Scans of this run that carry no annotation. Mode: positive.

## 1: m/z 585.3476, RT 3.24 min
[111.041, 27], [125.159, 15], [140.039, 33], [140.868, 5], [153.052, 33], [155.072, 14], [179.071, 27], [234.126, 42], [235.137, 7], [236.136, 12], [274.195, 6], [275.327, 7], [293.178, 100], [293.208, 19], [293.231, 27], [294.178, 13], [295.187, 7], [579.092, 5]

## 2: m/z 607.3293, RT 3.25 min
[314.149, 12], [315.159, 100], [315.709, 6], [317.172, 27]

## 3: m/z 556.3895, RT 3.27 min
[100.112, 8], [100.129, 2], [157.186, 1], [158.091, 1], [158.119, 23], [158.153, 3], [556.387, 100]

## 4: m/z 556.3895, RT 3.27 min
[116.104, 11], [157.929, 6], [158.093, 4], [158.120, 100], [204.096, 5], [231.184, 5], [237.148, 12], [539.382, 11], [556.390, 51]

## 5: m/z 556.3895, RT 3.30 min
[116.107, 6], [158.119, 54], [399.279, 3], [552.633, 4], [552.757, 3], [553.812, 2], [556.387, 100]

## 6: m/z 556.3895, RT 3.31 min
[116.108, 22], [158.088, 13], [158.118, 100], [158.156, 7], [159.122, 4], [556.386, 34]

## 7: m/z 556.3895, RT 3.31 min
[100.071, 7], [116.070, 40], [116.107, 18], [139.114, 5], [158.119, 100], [201.135, 5], [234.129, 11]

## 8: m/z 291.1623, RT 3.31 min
[134.110, 20], [167.073, 6], [179.106, 5], [234.126, 39], [234.167, 4], [235.137, 21], [249.147, 10], [249.194, 2], [255.139, 11], [291.163, 100]

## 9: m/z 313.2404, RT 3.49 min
[123.120, 13], [129.095, 11], [141.092, 24], [141.120, 5], [155.104, 20], [157.086, 18], [167.101, 5], [179.104, 21], [191.185, 6], [207.172, 13], [213.146, 16], [226.750, 7], [227.160, 28], [277.215, 50], [295.229, 100], [296.228, 23], [296.252, 9]

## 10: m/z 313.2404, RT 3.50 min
[113.099, 5], [120.089, 5], [123.118, 100], [129.091, 19], [140.116, 7], [153.065, 13], [155.108, 9], [157.086, 7], [161.130, 12], [163.126, 7], [165.163, 9], [167.109, 6], [193.120, 18], [209.157, 20], [211.137, 6], [225.181, 5], [254.756, 17], [259.204, 6], [277.225, 9], [278.223, 10], [295.242, 8], [296.237, 6]

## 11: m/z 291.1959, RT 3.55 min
[171.115, 12], [211.263, 3], [264.869, 35], [271.059, 2], [291.197, 100]

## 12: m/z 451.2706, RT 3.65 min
[389.277, 6], [433.258, 100], [434.265, 12], [451.269, 58]

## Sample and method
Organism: Salinispora mooreana
Acquired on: 6520 Quadrupole Time-of-Flight LC/MS
Study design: Twenty-one Salinispora strains were grown in A1 medium in triplicate and extracted with ethyl acetate after 7 and 12 days of culture. The study profiles chemical diversity (chemotyping) across species and strains, with medium blanks as controls.
Extract: ethyl acetate
Medium: A1 medium
Time: day 12
Strain: CNS_237
Setting: isolation site: Palau
Study: Salinispora chemotyping project
Repository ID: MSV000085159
